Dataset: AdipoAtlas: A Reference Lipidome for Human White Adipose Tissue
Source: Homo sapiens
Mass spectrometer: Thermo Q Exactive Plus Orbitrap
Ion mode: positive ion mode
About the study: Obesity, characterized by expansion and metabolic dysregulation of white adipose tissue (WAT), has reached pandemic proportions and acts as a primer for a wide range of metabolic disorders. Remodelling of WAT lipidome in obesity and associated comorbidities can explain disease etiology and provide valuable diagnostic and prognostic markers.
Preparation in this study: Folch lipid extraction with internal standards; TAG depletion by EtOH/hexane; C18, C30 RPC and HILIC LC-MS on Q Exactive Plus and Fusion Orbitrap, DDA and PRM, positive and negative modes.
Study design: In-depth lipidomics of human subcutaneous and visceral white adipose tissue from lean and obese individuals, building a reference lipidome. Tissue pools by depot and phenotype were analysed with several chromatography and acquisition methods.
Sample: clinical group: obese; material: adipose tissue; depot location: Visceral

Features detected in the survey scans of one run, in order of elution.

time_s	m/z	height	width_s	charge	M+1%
1382	146.980	3.6e6	4	-	-
1382	144.982	7.4e6	4	-	-
1383	141.000	7.1e6	5	-	-
1383	158.027	2.4e7	16	1	6
1384	103.956	2.1e6	5	-	-
1385	144.982	7.7e6	3	-	-
1385	146.980	3.6e6	4	-	-
1386	149.023	2.2e6	18	-	-
1386	214.084	2.0e6	12	-	-
1387	100.076	4.0e6	8	-	-
1388	158.027	2.3e7	5	1	7
1388	103.956	2.2e6	3	-	-
1388	141.000	6.9e6	9	-	-
1389	144.982	7.7e6	4	-	-
1389	146.980	3.8e6	15	-	-
1390	144.982	7.6e6	7	-	-
1390	100.199	2.1e6	8	-	-
1393	893.756	7.1e6	46	1	59
1393	931.772	1.3e7	23	-	-
1393	947.746	5.2e6	24	1	67
1393	933.779	2.9e6	22	-	-
1394	102.977	2.8e6	12	-	-
1394	215.089	2.0e6	9	-	-
1394	824.770	8.2e6	13	1	58
1395	158.027	2.1e7	4	1	8
1395	103.132	7.4e6	2	-	-
1396	102.978	6.7e6	13	-	-
1396	100.076	3.8e6	5	-	-
1396	909.730	2.4e6	46	-	-
1396	927.820	9.8e7	13	1	32
1396	914.817	1.9e7	16	1	67
1396	103.090	4.5e6	8	-	-
1397	932.775	8.5e6	23	-	-
1398	158.027	2.6e7	7	1	7
1399	952.832	4.9e7	12	1	66
1399	924.801	5.8e6	11	1	62
1399	105.869	2.3e6	11	-	-
1400	957.788	5.1e6	18	1	70
1400	916.823	3.9e6	16	-	-
1400	214.084	2.1e6	9	-	-
